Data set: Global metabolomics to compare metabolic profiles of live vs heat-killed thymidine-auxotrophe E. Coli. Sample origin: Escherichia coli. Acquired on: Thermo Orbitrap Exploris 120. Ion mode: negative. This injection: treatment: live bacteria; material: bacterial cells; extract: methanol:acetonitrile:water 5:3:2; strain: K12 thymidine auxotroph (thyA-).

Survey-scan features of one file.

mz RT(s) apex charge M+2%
160.937 220 1.1e5 - -
156.945 220 2.0e5 - -
82.972 220 1.1e5 - -
792.405 220 1.1e5 - -
821.567 220 7.6e4 - -
546.240 220 7.0e4 - -
155.866 221 6.5e5 - -
365.251 221 4.2e5 - -
369.241 221 1.4e5 - -
261.985 221 1.2e5 - -
773.633 221 1.1e5 - -
281.044 221 1.0e5 - -
337.018 221 2.1e5 - -
397.235 221 1.4e5 - -
169.389 221 1.3e5 - -
760.511 221 2.1e5 - -
820.563 221 1.8e5 - -
729.527 221 1.6e5 - -
402.143 221 1.2e5 - -
118.927 221 5.3e5 - -
595.450 221 3.7e5 - -
365.280 221 3.2e5 - -
248.080 221 2.7e5 - -
816.449 221 2.2e5 1 -
579.358 221 1.8e5 - -
160.868 221 1.4e5 - -
657.454 221 1.4e5 - -
467.287 222 6.3e5 - -
593.373 222 5.6e5 1 -
688.492 222 4.1e5 - -
278.054 222 2.5e5 - -
535.413 222 2.2e5 - -
467.232 222 1.5e5 - -
471.274 222 1.4e5 - -
411.170 222 1.1e5 - -
525.201 222 1.1e5 - -
611.329 222 1.1e5 - -
793.401 222 9.0e4 - -
708.559 222 8.9e4 - -
747.618 222 7.6e4 - -
739.632 222 5.9e5 - -
79.614 222 5.3e5 - -
756.554 222 3.9e5 1 -
287.994 222 2.5e5 - -
730.539 222 2.1e5 1 -
453.271 222 1.8e5 - -
79.726 222 1.8e5 - -
781.568 222 1.7e5 - -
329.288 222 1.6e5 - -
99.926 222 1.5e5 - -
669.298 222 1.3e5 - -
415.211 222 1.2e5 - -
689.569 222 1.2e5 - -
349.073 222 1.2e5 - -
801.502 222 1.1e5 - -
447.244 222 1.1e5 - -
469.283 222 6.8e4 - -
443.225 222 6.5e4 - -
88.004 222 4.7e5 - -
128.010 222 2.4e5 - -
611.384 222 1.6e5 - -
407.266 222 1.5e5 - -
145.033 222 1.5e5 - -
727.592 222 1.1e5 - -
76.723 222 1.1e5 - -
417.341 222 2.6e5 - -
731.606 222 2.6e5 - -
554.348 222 2.2e5 2 -
468.290 222 1.8e5 - -
310.902 222 1.7e5 - -
729.599 222 1.7e5 - -
728.595 222 1.5e5 - -
724.582 222 1.5e5 1 91
175.043 222 1.4e5 - -
779.563 222 1.3e5 - -
261.057 222 1.1e5 - -
306.083 222 1.1e5 - -
429.245 222 1.0e5 - -
280.974 222 1.0e5 - -
313.114 222 9.6e4 - -
163.043 222 7.5e4 - -
232.925 223 6.1e5 - -
118.927 223 6.0e5 - -
732.609 223 5.2e5 - -
96.922 223 4.8e5 - -
733.612 223 4.4e5 - -
353.032 223 4.2e5 - -
335.021 223 4.2e5 - -
132.954 223 3.9e5 - -
748.467 223 3.8e5 1 -
692.514 223 3.3e5 - -
128.035 223 3.3e5 - -
470.152 223 3.2e5 - -
75.009 223 3.0e5 - -
375.070 223 3.0e5 - -
796.587 223 2.8e5 - -
730.602 223 2.5e5 - -
103.040 223 2.3e5 - -
299.044 223 2.2e5 - -
174.042 223 2.2e5 - -
355.029 223 2.1e5 - -
341.109 223 2.1e5 - -
800.498 223 2.0e5 - -
641.572 223 1.9e5 1 -
200.986 223 1.9e5 - -
174.887 223 1.8e5 - -
288.073 223 1.8e5 - -
171.048 223 1.3e5 - -
189.059 223 1.2e5 - -
293.176 223 9.3e4 - -
179.071 223 8.2e4 - -
152.884 223 5.6e5 - -
150.887 223 5.3e5 - -
165.019 223 5.1e5 - -
832.441 223 3.2e5 1 64
435.044 223 2.8e5 - -
268.059 223 2.7e5 - -
794.581 223 2.6e5 - -
210.931 223 2.6e5 - -
263.950 223 2.2e5 - -
468.136 223 2.1e5 - -
167.836 223 2.1e5 - -
437.042 223 1.9e5 - -
121.030 223 1.8e5 - -
118.970 223 1.8e5 - -
207.106 223 1.5e5 - -
798.592 223 1.5e5 - -
215.093 223 1.1e5 - -
229.072 223 1.0e5 - -
77.955 223 9.7e4 - -
723.579 223 8.7e4 - -
473.385 223 6.7e5 1 -
208.935 223 6.7e5 - -
331.284 223 5.0e5 - -
210.842 223 4.1e5 - -
425.186 223 3.7e5 - -
547.422 223 3.3e5 1 -
617.482 223 3.2e5 1 -
239.094 223 2.9e5 - -
449.295 223 2.9e5 - -
169.834 223 2.3e5 - -
361.278 223 2.3e5 - -
208.845 223 2.2e5 - -
164.839 223 1.8e5 - -
161.028 223 1.8e5 - -
393.302 223 1.6e5 - -
97.328 223 1.4e5 - -
169.016 223 1.3e5 - -
215.033 223 1.3e5 - -
245.103 223 1.3e5 - -
401.130 223 1.1e5 - -
403.325 223 1.1e5 - -
269.249 223 1.1e5 - -
242.073 223 1.0e5 - -
259.119 223 8.6e4 - -
284.775 223 1.9e5 - -
306.197 223 1.8e5 - -
212.839 223 1.6e5 - -
286.772 223 1.6e5 - -
201.077 223 1.2e5 - -
173.046 223 1.1e5 - -
211.127 223 1.0e5 - -
100.991 223 8.7e4 - -
315.181 223 7.7e4 - -
429.214 224 6.5e5 - -
187.098 224 4.1e5 - -
241.217 224 2.3e5 - -
173.082 224 2.2e5 - -
281.129 224 2.1e5 - -
119.947 224 2.0e5 - -
272.795 224 1.8e5 - -
281.249 224 1.5e5 - -
565.226 224 1.5e5 - -
282.778 224 1.4e5 - -
85.029 224 1.4e5 - -
170.046 224 1.2e5 - -
159.066 224 1.2e5 - -
212.104 224 1.2e5 - -
203.092 224 9.9e4 - -
209.934 224 8.0e4 - -
227.041 224 6.8e4 - -
270.798 224 5.5e5 - -
195.906 224 3.7e5 - -
165.837 224 2.3e5 - -
163.840 224 2.2e5 - -
518.953 224 1.8e5 - -
384.718 224 1.8e5 - -
187.061 224 1.5e5 - -
192.911 224 1.3e5 - -
166.835 224 1.3e5 - -
339.003 224 1.1e5 - -
308.099 224 1.1e5 - -
201.113 224 1.0e5 - -
205.109 224 1.0e5 - -
261.026 224 1.0e5 - -
100.934 224 9.8e4 - -
239.905 224 9.0e4 - -
198.954 224 8.7e4 - -
189.077 224 8.5e4 - -
171.832 224 7.3e4 - -
